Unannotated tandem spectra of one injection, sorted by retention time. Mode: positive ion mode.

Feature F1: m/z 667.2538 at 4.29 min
[667.258, 999] [519.195, 15] [433.205, 34] [261.134, 13] [217.107, 65] [173.081, 62] [155.070, 112] [133.088, 12] [111.044, 37] [89.060, 26]

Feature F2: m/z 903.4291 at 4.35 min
[433.206, 186] [365.170, 158] [259.107, 270] [217.107, 376] [213.102, 123] [193.097, 244] [173.081, 298] [155.070, 999] [149.071, 202] [111.044, 169]

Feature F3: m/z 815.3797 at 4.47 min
[433.206, 224] [365.170, 248] [259.107, 425] [217.107, 515] [213.102, 111] [193.097, 273] [173.081, 531] [155.070, 999] [149.071, 215] [111.044, 246]

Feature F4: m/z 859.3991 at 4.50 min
[433.207, 161] [365.170, 150] [259.108, 270] [217.107, 408] [193.097, 293] [175.086, 158] [173.081, 436] [155.070, 999] [149.071, 170] [111.044, 196]

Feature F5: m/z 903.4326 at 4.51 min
[433.206, 184] [365.170, 161] [261.133, 99] [259.107, 310] [217.107, 365] [193.097, 224] [173.081, 294] [155.070, 999] [149.071, 156] [111.044, 215]

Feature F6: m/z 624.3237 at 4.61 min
[433.206, 337] [329.159, 139] [261.133, 121] [225.043, 222] [217.107, 376] [173.081, 270] [155.070, 845] [113.060, 999] [111.044, 140] [103.076, 212]

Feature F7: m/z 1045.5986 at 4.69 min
[704.317, 29] [703.313, 69] [366.280, 220] [365.277, 999] [308.275, 44] [307.271, 229] [263.217, 29] [262.214, 177] [240.232, 103] [126.053, 168]

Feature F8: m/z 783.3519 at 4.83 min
[617.279, 240] [401.180, 266] [259.108, 285] [217.107, 460] [185.081, 208] [173.081, 604] [155.070, 999] [149.071, 163] [129.055, 182] [111.044, 529]

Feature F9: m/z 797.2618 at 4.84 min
[471.153, 217] [362.120, 177] [361.117, 999] [317.090, 63] [273.064, 214] [255.054, 64] [252.083, 78] [251.080, 883] [163.028, 102] [155.070, 141]

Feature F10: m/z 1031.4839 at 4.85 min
[433.206, 166] [365.171, 152] [259.107, 305] [217.107, 333] [213.102, 114] [193.097, 233] [173.081, 392] [155.070, 999] [149.071, 158] [111.044, 191]

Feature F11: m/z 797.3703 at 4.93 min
[797.369, 114] [303.134, 150] [259.107, 554] [231.113, 180] [217.107, 207] [193.097, 172] [173.081, 224] [155.070, 999] [149.071, 107] [111.044, 240]

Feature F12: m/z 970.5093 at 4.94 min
[650.309, 122] [649.306, 315] [605.280, 48] [217.107, 317] [173.081, 238] [156.073, 80] [155.070, 999] [140.037, 336] [111.044, 141] [83.050, 56]

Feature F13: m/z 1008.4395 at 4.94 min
[1008.450, 490] [379.165, 177] [378.162, 999] [361.155, 123] [361.115, 94] [360.151, 768] [273.064, 291] [251.080, 318] [173.081, 85] [155.070, 147]

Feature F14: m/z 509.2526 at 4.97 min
[509.257, 999] [419.216, 5] [301.162, 32] [257.140, 7] [217.108, 5] [208.102, 5] [173.081, 6] [155.072, 14] [111.046, 5] [103.077, 9]

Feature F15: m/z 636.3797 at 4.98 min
[251.113, 55] [207.087, 64] [191.073, 64] [147.101, 268] [147.047, 165] [115.076, 45] [104.079, 55] [103.076, 999] [95.016, 42] [89.060, 43]

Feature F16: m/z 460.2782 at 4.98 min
[263.113, 39] [251.112, 68] [208.087, 36] [207.087, 201] [181.071, 84] [147.101, 398] [147.047, 60] [135.047, 59] [104.079, 63] [103.076, 999]

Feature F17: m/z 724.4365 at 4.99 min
[207.087, 57] [191.073, 62] [155.070, 93] [147.101, 284] [147.047, 124] [117.091, 49] [104.079, 53] [103.076, 999] [89.060, 74] [87.045, 44]

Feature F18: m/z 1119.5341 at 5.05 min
[433.206, 139] [365.170, 125] [259.107, 342] [217.107, 321] [193.097, 189] [173.081, 270] [156.073, 84] [155.070, 999] [149.071, 121] [111.044, 184]

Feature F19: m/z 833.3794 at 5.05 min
[833.376, 525] [433.206, 101] [229.107, 124] [217.107, 335] [173.081, 419] [156.073, 91] [155.070, 999] [129.055, 153] [111.044, 452] [83.050, 107]

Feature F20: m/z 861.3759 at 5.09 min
[433.207, 113] [365.170, 276] [259.107, 288] [219.076, 444] [217.107, 317] [193.097, 286] [173.081, 270] [155.070, 999] [149.071, 332] [111.044, 231]

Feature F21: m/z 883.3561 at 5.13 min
[883.357, 999] [649.304, 30] [433.206, 98] [389.181, 43] [217.107, 196] [173.081, 177] [156.076, 48] [155.070, 470] [111.044, 88] [83.050, 31]

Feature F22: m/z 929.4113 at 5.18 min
[433.206, 144] [389.180, 54] [261.133, 78] [219.076, 438] [217.107, 358] [173.081, 293] [156.073, 85] [155.070, 999] [111.044, 192] [83.050, 65]

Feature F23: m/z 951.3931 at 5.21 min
[951.393, 999] [908.415, 8] [907.413, 13] [217.110, 9] [173.083, 9] [155.070, 40] [111.045, 9]

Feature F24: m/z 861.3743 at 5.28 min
[433.206, 210] [365.170, 281] [259.107, 400] [219.076, 427] [217.107, 429] [193.097, 270] [173.081, 299] [155.070, 999] [149.071, 364] [111.046, 221]

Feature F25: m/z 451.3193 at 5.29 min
[451.319, 57] [434.210, 194] [433.206, 82] [269.266, 224] [268.263, 999] [217.107, 63] [173.081, 76] [156.073, 118] [155.070, 296] [111.044, 63]

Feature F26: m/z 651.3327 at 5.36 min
[634.314, 190] [633.311, 215] [218.110, 95] [217.107, 319] [174.084, 98] [173.081, 499] [156.073, 231] [155.070, 999] [129.055, 98] [111.044, 249]

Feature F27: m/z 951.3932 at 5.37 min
[951.393, 999] [908.399, 12] [907.400, 18] [777.365, 7] [759.357, 5] [155.072, 11]

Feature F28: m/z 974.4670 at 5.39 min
[649.305, 91] [433.206, 215] [281.113, 83] [261.133, 101] [219.076, 490] [217.107, 417] [173.081, 310] [156.073, 79] [155.070, 999] [111.046, 190]

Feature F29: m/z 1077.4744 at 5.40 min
[365.170, 166] [259.107, 317] [219.076, 332] [217.107, 311] [213.102, 98] [193.097, 253] [173.081, 263] [155.070, 999] [149.071, 293] [111.044, 227]

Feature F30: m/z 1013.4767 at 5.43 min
[361.117, 126] [303.133, 142] [259.107, 430] [251.080, 107] [231.113, 141] [217.107, 201] [193.097, 153] [173.081, 215] [155.070, 999] [111.044, 199]

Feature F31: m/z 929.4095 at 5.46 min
[649.305, 67] [433.206, 166] [261.133, 69] [219.076, 344] [217.107, 335] [173.081, 261] [156.073, 107] [155.070, 999] [111.044, 184] [83.050, 64]

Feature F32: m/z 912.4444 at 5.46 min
[866.409, 75] [865.404, 125] [433.206, 76] [217.107, 248] [173.081, 215] [156.073, 111] [155.070, 999] [129.055, 47] [111.044, 172] [83.050, 65]

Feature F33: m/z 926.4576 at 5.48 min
[909.431, 62] [433.206, 74] [389.180, 45] [261.133, 51] [217.107, 239] [173.081, 240] [156.073, 96] [155.070, 999] [111.044, 153] [83.050, 61]

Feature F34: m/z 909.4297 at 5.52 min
[433.206, 64] [389.180, 47] [261.133, 54] [217.107, 218] [173.081, 241] [156.073, 78] [155.070, 999] [127.075, 46] [111.044, 165] [83.050, 64]

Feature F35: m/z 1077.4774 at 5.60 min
[433.206, 81] [365.170, 177] [259.107, 307] [219.076, 341] [217.107, 285] [193.097, 252] [173.081, 250] [155.070, 999] [149.071, 297] [111.044, 220]

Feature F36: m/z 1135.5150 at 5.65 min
[1135.513, 999] [759.352, 10] [689.315, 11] [615.273, 15] [543.253, 11] [473.209, 10] [271.319, 32] [270.315, 131] [155.072, 37] [103.076, 19]

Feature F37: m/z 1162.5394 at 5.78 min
[649.305, 68] [433.206, 145] [261.133, 76] [219.076, 402] [217.107, 320] [173.081, 272] [156.073, 81] [155.070, 999] [111.044, 178] [83.050, 63]

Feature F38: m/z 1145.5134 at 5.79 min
[433.206, 109] [325.139, 50] [261.133, 63] [219.076, 371] [217.107, 300] [173.081, 250] [156.073, 79] [155.070, 999] [111.044, 180] [83.050, 67]

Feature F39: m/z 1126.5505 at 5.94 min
[433.206, 52] [389.180, 42] [217.107, 207] [173.081, 227] [156.073, 85] [155.070, 999] [129.055, 44] [127.077, 50] [111.044, 155] [83.050, 67]

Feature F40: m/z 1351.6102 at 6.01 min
[1351.613, 999] [1058.518, 31] [421.348, 33] [369.990, 29] [296.294, 221] [271.323, 36] [270.314, 176] [156.075, 40] [155.070, 171] [111.045, 29]

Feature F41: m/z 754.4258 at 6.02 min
[237.079, 96] [225.042, 59] [217.107, 96] [173.081, 72] [155.070, 215] [147.101, 300] [147.047, 122] [103.076, 999] [95.016, 56] [89.060, 95]

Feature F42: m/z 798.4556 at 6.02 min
[399.358, 86] [398.215, 46] [397.211, 158] [297.298, 329] [296.294, 999] [155.070, 64] [147.101, 130] [133.086, 78] [103.076, 440] [89.060, 109]

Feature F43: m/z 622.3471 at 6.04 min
[237.079, 94] [225.043, 86] [221.066, 81] [195.050, 267] [183.050, 82] [155.070, 145] [147.101, 268] [147.047, 77] [103.076, 999] [89.060, 68]

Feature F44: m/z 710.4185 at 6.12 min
[398.215, 189] [397.212, 656] [341.216, 324] [219.076, 164] [217.107, 121] [155.070, 362] [147.101, 313] [133.086, 290] [103.076, 999] [89.060, 389]

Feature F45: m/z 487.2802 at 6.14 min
[412.230, 114] [411.227, 331] [316.137, 60] [315.133, 317] [297.123, 147] [193.061, 557] [175.050, 111] [124.084, 82] [123.080, 999] [83.086, 63]

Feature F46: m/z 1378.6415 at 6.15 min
[433.206, 111] [389.180, 60] [261.133, 70] [219.076, 359] [217.107, 298] [173.081, 260] [156.074, 59] [155.070, 999] [111.044, 174] [83.050, 65]

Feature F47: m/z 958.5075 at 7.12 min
[299.042, 72] [298.046, 287] [297.046, 999] [286.010, 66] [285.009, 254] [283.030, 230] [268.978, 64] [147.101, 199] [103.076, 951] [89.060, 83]

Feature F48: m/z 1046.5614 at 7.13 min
[301.040, 74] [298.046, 249] [297.045, 920] [285.009, 320] [283.030, 249] [268.978, 75] [147.101, 194] [147.049, 77] [103.076, 999] [89.061, 90]

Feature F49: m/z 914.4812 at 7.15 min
[301.040, 61] [299.043, 74] [298.046, 286] [297.046, 999] [285.009, 213] [283.030, 195] [268.978, 59] [147.102, 174] [103.076, 875] [89.060, 71]

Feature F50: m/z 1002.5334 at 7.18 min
[301.046, 67] [298.047, 271] [297.046, 999] [286.010, 94] [285.009, 303] [283.030, 236] [147.101, 190] [147.047, 66] [103.076, 964] [89.060, 99]

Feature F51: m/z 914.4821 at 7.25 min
[299.049, 67] [298.046, 272] [297.046, 999] [286.014, 71] [285.009, 238] [284.030, 62] [283.030, 249] [147.101, 145] [103.076, 763] [89.060, 85]

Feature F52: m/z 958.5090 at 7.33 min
[301.040, 78] [298.046, 248] [297.046, 925] [285.014, 202] [283.030, 174] [155.070, 73] [147.101, 219] [147.047, 88] [103.076, 999] [89.061, 104]

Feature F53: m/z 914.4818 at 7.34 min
[301.041, 62] [299.043, 71] [298.046, 296] [297.046, 999] [285.009, 228] [283.030, 217] [268.978, 60] [147.101, 188] [103.076, 911] [89.060, 78]

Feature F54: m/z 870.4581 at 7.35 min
[299.049, 83] [298.046, 286] [297.046, 999] [285.009, 231] [283.030, 209] [173.081, 77] [155.070, 283] [147.103, 172] [103.076, 893] [89.060, 122]

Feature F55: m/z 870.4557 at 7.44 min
[299.043, 77] [298.046, 274] [297.046, 999] [285.009, 192] [283.030, 169] [155.070, 72] [147.102, 199] [147.047, 63] [103.076, 982] [89.060, 95]

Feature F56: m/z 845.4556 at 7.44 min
[845.453, 999] [282.252, 28] [281.247, 66] [155.070, 32] [147.103, 60] [147.047, 26] [133.086, 31] [104.080, 21] [103.076, 247] [89.060, 54]

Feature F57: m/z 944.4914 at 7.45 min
[301.059, 67] [300.062, 264] [299.061, 999] [283.035, 40] [281.050, 55] [155.070, 40] [147.101, 93] [133.086, 64] [103.076, 330] [89.060, 106]

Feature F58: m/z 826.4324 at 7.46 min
[301.040, 51] [299.043, 83] [298.046, 279] [297.046, 999] [285.009, 158] [283.030, 189] [147.101, 174] [147.047, 56] [103.076, 955] [89.060, 88]

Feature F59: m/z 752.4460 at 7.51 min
[752.445, 62] [240.096, 70] [239.095, 309] [221.084, 65] [147.101, 260] [147.047, 102] [133.086, 60] [104.079, 49] [103.076, 999] [89.060, 118]

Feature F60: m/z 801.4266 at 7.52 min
[801.427, 999] [281.252, 17] [155.072, 15] [147.103, 37] [147.047, 19] [133.086, 17] [104.080, 12] [103.076, 200] [95.017, 16] [87.045, 10]

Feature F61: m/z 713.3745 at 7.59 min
[713.375, 999] [285.014, 8] [147.102, 28] [147.047, 18] [133.086, 17] [104.079, 10] [103.076, 157] [95.016, 13] [91.059, 8] [89.060, 26]

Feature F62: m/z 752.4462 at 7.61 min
[300.062, 82] [299.062, 131] [240.100, 51] [239.095, 205] [147.101, 270] [147.047, 104] [133.086, 75] [104.080, 54] [103.076, 999] [89.060, 115]

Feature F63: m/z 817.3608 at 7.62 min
[817.367, 999] [303.062, 50] [302.059, 46] [301.064, 35] [155.072, 27] [147.102, 69] [147.048, 36] [133.086, 30] [103.076, 329] [89.060, 44]

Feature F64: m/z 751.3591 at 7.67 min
[301.059, 86] [300.062, 278] [299.061, 999] [283.029, 64] [281.050, 63] [239.095, 169] [147.101, 160] [133.086, 85] [103.076, 667] [89.060, 154]

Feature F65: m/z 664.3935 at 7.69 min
[664.393, 68] [251.113, 57] [240.096, 59] [239.095, 246] [207.087, 63] [191.073, 52] [147.101, 241] [147.047, 128] [103.076, 999] [89.060, 78]

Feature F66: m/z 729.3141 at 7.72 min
[729.315, 999] [304.063, 13] [303.057, 46] [302.059, 35] [301.059, 31] [147.101, 24] [133.088, 17] [103.076, 146] [95.016, 12] [89.061, 26]

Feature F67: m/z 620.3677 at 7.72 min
[620.367, 74] [251.113, 102] [239.095, 226] [207.086, 106] [181.071, 55] [147.101, 292] [147.047, 113] [104.079, 52] [103.076, 999] [89.060, 57]

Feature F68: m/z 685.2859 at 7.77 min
[685.289, 999] [304.059, 11] [303.062, 44] [302.059, 32] [301.059, 21] [147.101, 24] [147.049, 12] [133.088, 15] [103.076, 126] [89.060, 27]

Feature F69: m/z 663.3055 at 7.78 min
[301.059, 115] [300.062, 301] [299.061, 999] [283.029, 65] [281.050, 70] [239.095, 244] [147.101, 145] [133.086, 79] [103.076, 600] [89.060, 131]

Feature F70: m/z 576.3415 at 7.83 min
[251.112, 100] [239.095, 154] [207.087, 157] [181.071, 76] [159.101, 37] [147.101, 256] [147.047, 45] [104.079, 55] [103.076, 999] [89.060, 61]

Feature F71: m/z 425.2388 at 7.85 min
[324.325, 77] [207.087, 146] [181.071, 257] [167.058, 57] [163.060, 74] [147.103, 152] [127.016, 89] [104.080, 37] [103.076, 999] [98.985, 108]

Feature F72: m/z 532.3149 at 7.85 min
[251.112, 79] [239.095, 137] [208.088, 37] [207.086, 221] [181.071, 102] [163.060, 38] [147.101, 322] [104.079, 57] [103.076, 999] [89.060, 35]

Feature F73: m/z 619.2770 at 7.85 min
[309.278, 104] [301.059, 108] [300.062, 296] [299.061, 999] [281.050, 65] [239.095, 303] [147.101, 130] [133.086, 96] [103.076, 580] [89.060, 170]

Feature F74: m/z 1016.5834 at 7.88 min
[251.113, 63] [225.043, 75] [207.087, 104] [191.073, 32] [181.071, 60] [147.101, 278] [147.047, 74] [104.080, 47] [103.076, 999] [89.060, 38]

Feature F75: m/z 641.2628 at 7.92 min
[641.261, 999] [309.278, 200] [193.100, 53] [147.101, 136] [147.049, 56] [133.088, 97] [103.076, 665] [91.059, 51] [89.060, 169] [87.046, 50]

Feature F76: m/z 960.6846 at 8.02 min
[310.282, 223] [309.278, 999] [177.112, 41] [133.086, 175] [103.076, 83] [95.086, 38] [89.060, 297] [87.045, 48] [83.086, 33] [81.070, 32]

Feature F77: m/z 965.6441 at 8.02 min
[965.637, 999] [683.388, 8] [155.072, 17] [147.102, 66] [147.049, 19] [133.086, 26] [104.080, 7] [103.076, 304] [95.017, 19] [89.060, 37]

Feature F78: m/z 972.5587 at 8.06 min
[311.097, 67] [227.023, 39] [225.043, 120] [207.090, 47] [181.071, 53] [155.072, 37] [147.102, 238] [147.049, 54] [103.076, 999] [89.060, 53]

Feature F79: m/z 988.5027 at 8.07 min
[372.065, 167] [371.064, 515] [359.027, 103] [309.278, 88] [285.010, 74] [147.101, 207] [107.053, 96] [103.076, 999] [91.058, 88] [89.060, 87]

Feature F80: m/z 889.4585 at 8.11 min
[889.459, 999] [155.072, 66] [147.101, 202] [147.048, 91] [133.088, 72] [104.080, 70] [103.076, 870] [95.017, 58] [91.059, 54] [89.061, 133]

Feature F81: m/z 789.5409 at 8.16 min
[789.532, 999] [344.976, 18] [225.046, 17] [147.103, 66] [147.049, 28] [133.088, 28] [103.076, 334] [95.017, 28] [91.058, 18] [89.060, 51]

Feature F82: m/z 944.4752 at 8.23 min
[372.065, 178] [371.064, 441] [359.029, 88] [285.010, 69] [270.316, 256] [147.101, 194] [107.053, 88] [103.076, 999] [91.058, 130] [89.060, 93]

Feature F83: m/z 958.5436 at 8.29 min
[309.278, 103] [226.047, 74] [225.043, 360] [147.101, 272] [147.047, 85] [133.086, 103] [117.091, 64] [103.076, 999] [89.060, 182] [87.045, 62]

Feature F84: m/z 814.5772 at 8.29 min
[458.345, 155] [457.342, 483] [413.314, 59] [385.243, 214] [177.112, 94] [147.102, 322] [133.086, 333] [104.079, 59] [103.076, 999] [89.060, 454]

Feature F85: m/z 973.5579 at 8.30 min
[973.561, 656] [373.080, 82] [356.069, 133] [355.070, 631] [285.009, 344] [147.102, 252] [133.088, 105] [103.076, 999] [91.058, 241] [89.061, 176]

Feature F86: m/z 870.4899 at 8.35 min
[227.021, 51] [226.043, 60] [225.043, 326] [147.101, 261] [147.047, 93] [133.086, 69] [104.079, 51] [103.076, 999] [91.058, 59] [89.060, 125]

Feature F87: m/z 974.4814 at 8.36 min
[373.080, 134] [357.067, 98] [356.070, 333] [355.070, 999] [286.010, 103] [285.009, 482] [147.101, 190] [103.076, 706] [91.058, 378] [89.060, 165]

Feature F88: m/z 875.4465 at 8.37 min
[875.445, 999] [225.043, 37] [147.102, 147] [147.047, 52] [133.086, 41] [104.079, 41] [103.076, 679] [95.016, 34] [89.060, 83] [87.045, 26]

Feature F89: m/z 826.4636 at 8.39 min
[227.022, 52] [226.043, 50] [225.043, 291] [147.101, 240] [147.047, 91] [133.086, 55] [104.079, 55] [103.076, 999] [91.058, 57] [89.060, 107]

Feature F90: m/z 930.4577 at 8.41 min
[373.080, 137] [357.068, 133] [356.070, 344] [355.069, 999] [286.010, 128] [285.009, 524] [147.101, 161] [103.076, 642] [91.058, 430] [89.060, 154]

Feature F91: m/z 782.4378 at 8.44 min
[782.438, 49] [237.079, 69] [227.022, 50] [226.043, 57] [225.043, 314] [147.101, 248] [147.047, 108] [104.079, 52] [103.076, 999] [89.060, 83]

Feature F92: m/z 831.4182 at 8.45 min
[831.419, 999] [299.061, 20] [147.101, 105] [147.047, 35] [133.086, 28] [104.079, 28] [103.076, 487] [95.016, 29] [89.060, 50] [87.044, 18]

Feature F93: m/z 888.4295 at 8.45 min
[357.067, 702] [356.070, 604] [355.070, 448] [287.007, 234] [286.010, 252] [285.009, 350] [147.101, 259] [103.076, 999] [91.058, 479] [89.060, 191]

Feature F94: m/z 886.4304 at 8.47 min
[373.080, 133] [357.068, 114] [356.070, 355] [355.070, 999] [286.009, 123] [285.009, 483] [147.101, 185] [103.076, 682] [91.058, 388] [89.060, 135]

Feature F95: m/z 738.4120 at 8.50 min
[738.412, 49] [237.079, 80] [226.043, 55] [225.043, 267] [147.101, 230] [147.047, 117] [104.079, 51] [103.076, 999] [91.058, 46] [89.060, 65]

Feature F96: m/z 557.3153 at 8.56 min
[299.061, 158] [181.071, 54] [167.056, 44] [147.101, 135] [147.047, 204] [126.103, 48] [104.080, 46] [103.076, 999] [95.016, 123] [89.060, 107]

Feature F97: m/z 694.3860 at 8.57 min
[694.385, 45] [255.089, 49] [237.079, 123] [226.043, 51] [225.043, 263] [147.101, 259] [147.047, 103] [104.079, 47] [103.076, 999] [89.060, 57]

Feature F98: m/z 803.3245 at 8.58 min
[418.994, 52] [359.072, 51] [147.101, 222] [147.047, 94] [133.088, 59] [104.080, 63] [103.076, 999] [95.017, 59] [91.058, 76] [89.060, 113]

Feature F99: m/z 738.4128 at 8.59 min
[237.079, 81] [225.043, 219] [191.073, 46] [147.101, 253] [147.047, 125] [133.086, 45] [104.079, 48] [103.076, 999] [91.058, 60] [89.060, 71]

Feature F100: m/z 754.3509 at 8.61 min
[373.080, 138] [357.067, 126] [356.070, 382] [355.069, 999] [309.278, 102] [286.009, 125] [285.009, 479] [147.101, 130] [103.076, 450] [91.058, 398]

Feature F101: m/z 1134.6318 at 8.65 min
[299.062, 102] [237.079, 61] [225.042, 38] [207.086, 53] [181.071, 53] [147.101, 257] [147.047, 65] [104.080, 44] [103.076, 999] [89.060, 42]

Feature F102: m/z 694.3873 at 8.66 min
[237.079, 106] [226.043, 46] [225.043, 223] [207.087, 46] [147.101, 255] [147.047, 92] [104.079, 49] [103.076, 999] [91.058, 86] [89.060, 65]

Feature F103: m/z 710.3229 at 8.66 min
[373.080, 123] [357.068, 129] [356.070, 378] [355.069, 999] [309.278, 324] [286.009, 129] [285.009, 521] [147.101, 123] [103.076, 467] [91.058, 439]

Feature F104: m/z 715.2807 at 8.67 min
[715.282, 999] [359.072, 24] [155.070, 25] [147.103, 56] [147.049, 30] [133.086, 20] [103.076, 275] [95.016, 28] [91.058, 29] [89.061, 45]

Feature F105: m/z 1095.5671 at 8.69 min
[1095.559, 999] [155.072, 49] [147.103, 228] [147.049, 75] [133.087, 21] [104.080, 70] [103.076, 856] [95.017, 57] [89.061, 91] [87.046, 23]

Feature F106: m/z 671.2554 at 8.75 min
[671.256, 999] [389.214, 26] [225.047, 21] [147.103, 54] [147.047, 35] [133.088, 28] [103.076, 292] [95.017, 26] [91.058, 27] [89.060, 47]

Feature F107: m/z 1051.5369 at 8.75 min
[1051.532, 999] [155.072, 42] [147.102, 174] [147.049, 48] [133.087, 49] [104.080, 56] [103.076, 972] [95.017, 58] [89.060, 88] [87.045, 34]

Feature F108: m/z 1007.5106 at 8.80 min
[1007.506, 999] [225.046, 47] [155.072, 33] [147.101, 176] [147.047, 55] [133.088, 46] [104.079, 43] [103.076, 824] [95.016, 41] [89.060, 73]

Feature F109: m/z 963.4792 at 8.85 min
[963.479, 999] [225.043, 41] [147.102, 165] [147.049, 46] [133.088, 43] [104.079, 54] [103.076, 820] [95.017, 57] [91.058, 39] [89.060, 78]

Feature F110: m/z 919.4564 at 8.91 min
[919.453, 884] [270.316, 49] [147.103, 202] [147.049, 68] [133.086, 50] [104.080, 62] [103.076, 999] [95.016, 64] [89.060, 111] [87.044, 42]

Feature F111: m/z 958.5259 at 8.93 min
[299.061, 121] [237.079, 47] [225.043, 49] [181.071, 43] [167.055, 36] [147.101, 204] [147.049, 44] [104.080, 47] [103.076, 999] [89.060, 56]

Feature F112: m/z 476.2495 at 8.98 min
[434.208, 212] [433.206, 887] [389.187, 114] [217.106, 159] [200.237, 211] [173.083, 241] [156.075, 67] [155.070, 999] [111.046, 157] [103.077, 136]

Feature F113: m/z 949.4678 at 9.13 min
[949.466, 999] [225.044, 27] [147.102, 147] [147.047, 40] [133.086, 45] [104.080, 42] [103.076, 672] [95.017, 32] [89.060, 82] [87.045, 31]

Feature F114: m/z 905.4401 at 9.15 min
[905.439, 999] [225.042, 29] [147.101, 113] [147.047, 42] [133.086, 36] [104.079, 40] [103.076, 583] [95.016, 36] [89.060, 62] [87.044, 27]

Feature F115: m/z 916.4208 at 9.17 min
[430.089, 195] [429.088, 423] [361.026, 98] [360.028, 311] [359.028, 999] [167.055, 207] [147.101, 180] [103.076, 766] [91.058, 339] [89.060, 121]

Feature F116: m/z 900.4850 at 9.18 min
[300.062, 52] [299.061, 206] [225.043, 59] [167.055, 174] [149.045, 60] [147.101, 252] [147.047, 96] [133.086, 51] [103.076, 999] [89.060, 106]

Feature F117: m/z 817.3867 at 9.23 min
[817.387, 999] [225.042, 22] [147.101, 80] [147.047, 40] [133.086, 26] [104.079, 29] [103.076, 428] [95.016, 30] [89.060, 47] [87.044, 19]

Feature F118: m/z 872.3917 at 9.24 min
[430.089, 228] [429.088, 469] [361.026, 114] [360.029, 318] [359.028, 999] [167.055, 207] [147.101, 217] [103.076, 894] [91.058, 341] [89.060, 136]

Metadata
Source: Homo sapiens
Acquired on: Q Exactive
Study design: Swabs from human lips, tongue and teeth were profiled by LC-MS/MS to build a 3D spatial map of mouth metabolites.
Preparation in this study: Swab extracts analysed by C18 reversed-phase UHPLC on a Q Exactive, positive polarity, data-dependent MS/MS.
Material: mouth swab
Method: C18 RP-UHPLC, Q Exactive, positive mode
Study: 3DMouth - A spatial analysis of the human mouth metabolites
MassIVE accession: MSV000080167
